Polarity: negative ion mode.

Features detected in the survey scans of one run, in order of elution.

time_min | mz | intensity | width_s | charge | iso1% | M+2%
2.81 | 102.947 | 1.2e1 | 3 | - | - | -
2.82 | 636.125 | 2.0e1 | 2 | - | - | -
2.82 | 572.072 | 8.2e1 | 2 | - | - | -
2.82 | 453.030 | 1.7e1 | 3 | - | - | -
2.83 | 438.034 | 2.3e1 | 4 | - | - | -
2.83 | 226.038 | 1.4e1 | 3 | - | - | -
2.84 | 791.083 | 6.1e1 | 3 | - | - | -
2.84 | 573.000 | 1.6e1 | 4 | - | - | -
2.85 | 452.030 | 7.4e1 | 4 | - | - | -
2.85 | 579.006 | 3.1e1 | 3 | - | - | -
2.85 | 565.036 | 1.5e1 | 3 | - | - | -
2.85 | 957.180 | 1.4e1 | 3 | - | - | -
2.86 | 577.000 | 8.9e1 | 4 | - | - | -
2.86 | 197.044 | 8.3e1 | 3 | - | - | -
2.86 | 359.097 | 4.9e1 | 2 | - | - | -
2.86 | 520.055 | 2.0e1 | 4 | - | - | -
2.87 | 151.037 | 1.6e1 | 4 | - | - | -
2.87 | 161.043 | 1.2e1 | 5 | - | - | -
2.88 | 299.075 | 2.3e1 | 3 | - | - | -
2.90 | 565.051 | 1.5e1 | 4 | - | - | -
2.91 | 593.171 | 6.3e1 | 3 | - | - | -
2.91 | 223.057 | 3.4e1 | 3 | - | - | -
2.91 | 513.166 | 2.6e1 | 4 | - | - | -
2.91 | 601.087 | 1.6e1 | 3 | - | - | -
2.92 | 598.084 | 3.0e1 | 4 | - | - | -
2.92 | 547.171 | 1.1e1 | 4 | - | - | -
2.93 | 463.047 | 5.3e1 | 5 | - | - | -
2.93 | 161.049 | 1.2e1 | 4 | - | - | -
2.94 | 569.187 | 4.8e1 | 3 | - | - | -
2.95 | 781.115 | 2.6e1 | 3 | - | - | -
2.95 | 1013.240 | 2.3e1 | 4 | - | - | -
2.97 | 422.016 | 1.4e1 | 5 | - | - | -
2.98 | 472.140 | 7.4e1 | 3 | - | - | -
2.99 | 385.104 | 2.1e1 | 4 | - | - | -
2.99 | 253.924 | 2.0e1 | 3 | - | - | -
3.00 | 611.133 | 2.9e1 | 4 | - | - | -
3.00 | 161.080 | 1.4e1 | 3 | - | - | -
3.01 | 322.090 | 7.9e1 | 3 | - | - | -
3.01 | 183.012 | 1.4e1 | 6 | - | - | -
3.02 | 833.293 | 1.5e1 | 3 | - | - | -
3.05 | 898.006 | 8.2e1 | 7 | - | - | -
3.05 | 408.033 | 4.0e1 | 3 | - | - | -
3.06 | 883.042 | 2.9e1 | 5 | - | - | -
3.06 | 1290.101 | 2.6e1 | 6 | - | - | -
3.07 | 1325.076 | 8.7e1 | 4 | - | - | -
3.07 | 1314.077 | 8.5e1 | 6 | - | - | -
3.07 | 1164.179 | 8.1e1 | 4 | - | - | -
3.07 | 1398.038 | 6.6e1 | 4 | - | - | -
3.07 | 583.093 | 4.5e1 | 4 | - | - | -
3.07 | 886.151 | 4.3e1 | 7 | - | - | -
3.07 | 945.025 | 3.4e1 | 4 | - | - | -
3.07 | 1117.084 | 2.6e1 | 3 | - | - | -
3.07 | 163.063 | 2.4e1 | 5 | - | - | -
3.08 | 1287.111 | 7.6e1 | 4 | - | - | -
3.08 | 1683.205 | 6.7e1 | 4 | 1 | 80 | -
3.08 | 1182.200 | 6.4e1 | 4 | 1 | 53 | -
3.08 | 1279.155 | 5.8e1 | 4 | - | - | -
3.08 | 406.034 | 5.7e1 | 4 | - | - | -
3.08 | 1422.057 | 5.6e1 | 3 | - | - | -
3.08 | 1763.151 | 5.6e1 | 3 | - | - | -
3.08 | 1765.167 | 5.6e1 | 3 | - | - | -
3.08 | 1456.169 | 5.1e1 | 3 | - | - | -
3.08 | 1035.116 | 4.7e1 | 4 | - | - | -
3.08 | 1083.097 | 4.5e1 | 4 | - | - | -
3.08 | 614.074 | 3.9e1 | 5 | - | - | -
3.08 | 1710.155 | 3.8e1 | 3 | - | - | -
3.08 | 426.025 | 3.6e1 | 5 | - | - | -
3.08 | 875.075 | 3.4e1 | 3 | - | - | -
3.08 | 145.050 | 3.1e1 | 5 | - | - | -
3.08 | 793.099 | 2.5e1 | 4 | - | - | -
3.08 | 411.020 | 1.4e1 | 5 | - | - | -
3.09 | 764.146 | 9.2e1 | 4 | - | - | -
3.09 | 873.076 | 7.8e1 | 3 | - | - | -
3.09 | 372.044 | 7.1e1 | 6 | - | - | -
3.09 | 340.090 | 6.4e1 | 4 | - | - | -
3.09 | 406.041 | 5.4e1 | 6 | - | - | -
3.09 | 994.977 | 5.2e1 | 6 | - | - | -
3.09 | 680.058 | 4.5e1 | 4 | - | - | -
3.09 | 976.965 | 4.4e1 | 4 | - | - | -
3.09 | 276.988 | 3.8e1 | 4 | - | - | -
3.09 | 858.094 | 3.3e1 | 3 | - | - | -
3.09 | 809.103 | 3.0e1 | 3 | - | - | -
3.09 | 1304.116 | 2.9e1 | 4 | - | - | -
3.09 | 128.932 | 1.6e1 | 5 | - | - | -
3.10 | 973.962 | 8.8e1 | 4 | - | - | -
3.10 | 1707.169 | 6.7e1 | 4 | - | - | -
3.10 | 338.970 | 5.2e1 | 4 | - | - | -
3.10 | 584.100 | 3.3e1 | 4 | - | - | -
3.10 | 1537.130 | 2.5e1 | 2 | - | - | -
3.10 | 1348.082 | 2.0e1 | 3 | - | - | -
3.10 | 1300.120 | 8.2e1 | 3 | - | - | -
3.10 | 1313.072 | 6.7e1 | 6 | - | - | -
3.10 | 1332.044 | 3.5e1 | 6 | - | - | -
3.10 | 859.098 | 3.0e1 | 3 | - | - | -
3.10 | 1742.104 | 3.0e1 | 3 | - | - | -
3.10 | 101.023 | 1.8e1 | 8 | - | - | -
3.11 | 992.983 | 9.2e1 | 5 | - | - | -
3.11 | 1709.148 | 4.8e1 | 3 | - | - | -
3.11 | 936.035 | 3.7e1 | 3 | - | - | -
3.11 | 1332.070 | 3.4e1 | 5 | - | - | -
3.11 | 883.030 | 3.4e1 | 5 | - | - | -
3.12 | 892.019 | 8.7e1 | 5 | - | - | -
3.12 | 890.014 | 4.8e1 | 6 | 1 | 59 | -
3.12 | 731.962 | 3.3e1 | 4 | - | - | -
3.13 | 418.073 | 7.0e1 | 3 | - | - | -
3.13 | 903.020 | 4.7e1 | 5 | - | - | -
3.14 | 248.845 | 7.8e1 | 5 | - | - | -
3.14 | 899.004 | 7.3e1 | 8 | - | - | -
3.14 | 345.910 | 3.6e1 | 4 | - | - | -
3.15 | 490.972 | 4.4e1 | 5 | - | - | -
3.15 | 570.926 | 3.7e1 | 5 | - | - | -
3.15 | 472.960 | 3.0e1 | 3 | - | - | -
3.15 | 462.013 | 2.9e1 | 2 | - | - | -
3.15 | 116.927 | 2.5e1 | 3 | - | - | -
3.15 | 520.958 | 4.2e1 | 5 | - | - | -
3.15 | 517.934 | 3.0e1 | 2 | - | - | -
3.18 | 654.158 | 2.5e1 | 3 | - | - | -
3.18 | 475.969 | 2.4e1 | 3 | - | - | -
3.18 | 565.037 | 1.5e1 | 4 | - | - | -
3.21 | 552.087 | 6.2e1 | 5 | - | - | -
3.22 | 337.105 | 5.9e1 | 5 | - | - | -
3.22 | 117.055 | 5.5e1 | 3 | - | - | -
3.22 | 135.045 | 3.0e1 | 3 | - | - | -
3.23 | 137.015 | 8.5e1 | 5 | - | - | -
3.23 | 116.047 | 1.5e1 | 4 | - | - | -
3.26 | 193.051 | 3.2e1 | 3 | - | - | -
3.26 | 354.075 | 1.9e1 | 3 | - | - | -
3.26 | 514.149 | 9.2e1 | 3 | - | - | -
3.26 | 518.963 | 3.4e1 | 5 | - | - | -
3.26 | 209.044 | 2.7e1 | 3 | - | - | -
3.26 | 429.143 | 1.3e1 | 6 | - | - | -
3.28 | 116.926 | 2.9e1 | 9 | - | - | -
3.30 | 766.135 | 5.7e1 | 3 | 1 | 66 | -
3.30 | 713.231 | 4.5e1 | 4 | - | - | -
3.31 | 811.188 | 2.2e1 | 3 | - | - | -
3.31 | 750.198 | 1.2e1 | 5 | - | - | -
3.31 | 102.951 | 1.4e1 | 3 | - | - | -
3.32 | 438.036 | 4.3e1 | 3 | - | - | -
3.33 | 581.174 | 3.1e1 | 3 | - | - | -
3.33 | 1793.605 | 2.0e1 | 3 | - | - | -
3.34 | 424.033 | 1.7e1 | 3 | - | - | -
3.34 | 785.153 | 1.6e1 | 3 | - | - | -
3.37 | 491.050 | 3.2e1 | 4 | - | - | -
3.37 | 152.892 | 2.9e1 | 4 | - | - | -
3.37 | 1490.195 | 6.0e1 | 3 | - | - | -
3.37 | 980.092 | 2.8e1 | 4 | - | - | -
3.37 | 740.945 | 2.4e1 | 4 | - | - | -
3.37 | 831.039 | 1.8e1 | 4 | - | - | -
3.38 | 987.230 | 7.4e1 | 3 | - | - | -
3.38 | 445.033 | 6.7e1 | 5 | - | - | -
3.38 | 913.142 | 3.7e1 | 4 | - | - | -
3.38 | 465.049 | 3.4e1 | 3 | - | - | -
3.38 | 966.105 | 3.1e1 | 4 | - | - | -
3.38 | 797.142 | 2.6e1 | 5 | - | - | -
3.38 | 707.045 | 1.8e1 | 5 | - | - | -
3.38 | 371.092 | 1.2e1 | 4 | - | - | -
3.39 | 576.110 | 9.4e1 | 4 | - | - | -
3.39 | 962.149 | 8.2e1 | 4 | - | - | -
3.39 | 274.989 | 7.9e1 | 4 | - | - | -
3.39 | 1091.047 | 7.4e1 | 4 | 1 | 101 | -
3.39 | 205.044 | 7.0e1 | 3 | - | - | -
3.39 | 642.988 | 4.5e1 | 5 | - | - | -
3.39 | 448.568 | 4.3e1 | 4 | - | - | -
3.39 | 1045.999 | 4.1e1 | 4 | - | - | -
3.39 | 448.391 | 3.5e1 | 3 | - | - | -
3.39 | 1094.038 | 3.3e1 | 3 | 1 | 45 | -
3.39 | 1367.145 | 3.1e1 | 2 | - | - | -
3.39 | 269.023 | 3.0e1 | 4 | - | - | -
3.39 | 979.106 | 2.7e1 | 2 | - | - | -
3.39 | 179.879 | 2.3e1 | 5 | - | - | -
3.39 | 250.848 | 1.8e1 | 4 | - | - | -
3.39 | 926.158 | 1.5e1 | 3 | - | - | -
3.39 | 251.010 | 1.2e1 | 4 | - | - | -
3.40 | 813.133 | 3.3e1 | 5 | - | - | -
3.40 | 1405.104 | 3.2e1 | 2 | - | - | -
3.40 | 785.970 | 2.6e1 | 5 | - | - | -
3.41 | 248.849 | 9.3e1 | 3 | - | - | -
3.41 | 1047.005 | 5.1e1 | 4 | - | - | -
3.41 | 247.839 | 3.8e1 | 4 | - | - | -
3.41 | 461.037 | 3.4e1 | 3 | - | - | -
3.41 | 703.059 | 2.5e1 | 5 | - | - | -
3.41 | 226.874 | 1.9e1 | 5 | - | - | -
3.42 | 597.936 | 4.6e1 | 3 | - | - | -
3.42 | 116.928 | 2.9e1 | 8 | - | - | -
3.42 | 886.089 | 8.0e1 | 2 | - | - | -
3.42 | 568.089 | 3.7e1 | 3 | - | - | -
3.43 | 299.078 | 6.7e1 | 3 | - | - | -
3.43 | 452.043 | 4.1e1 | 4 | - | - | -
3.43 | 397.994 | 3.7e1 | 3 | - | - | -
3.44 | 538.194 | 3.8e1 | 4 | - | - | -
3.45 | 530.034 | 6.9e1 | 3 | - | - | -
3.45 | 478.082 | 3.7e1 | 5 | - | - | -
3.45 | 486.027 | 1.3e1 | 5 | - | - | -
3.48 | 611.148 | 2.8e1 | 4 | - | - | -
3.48 | 183.016 | 1.1e1 | 9 | - | - | -
3.49 | 551.177 | 6.1e1 | 4 | - | - | -
3.49 | 277.072 | 2.8e1 | 4 | - | - | -
3.49 | 161.042 | 1.4e1 | 4 | - | - | -
3.49 | 581.152 | 1.4e1 | 3 | - | - | -
3.50 | 463.036 | 1.2e1 | 6 | - | - | -
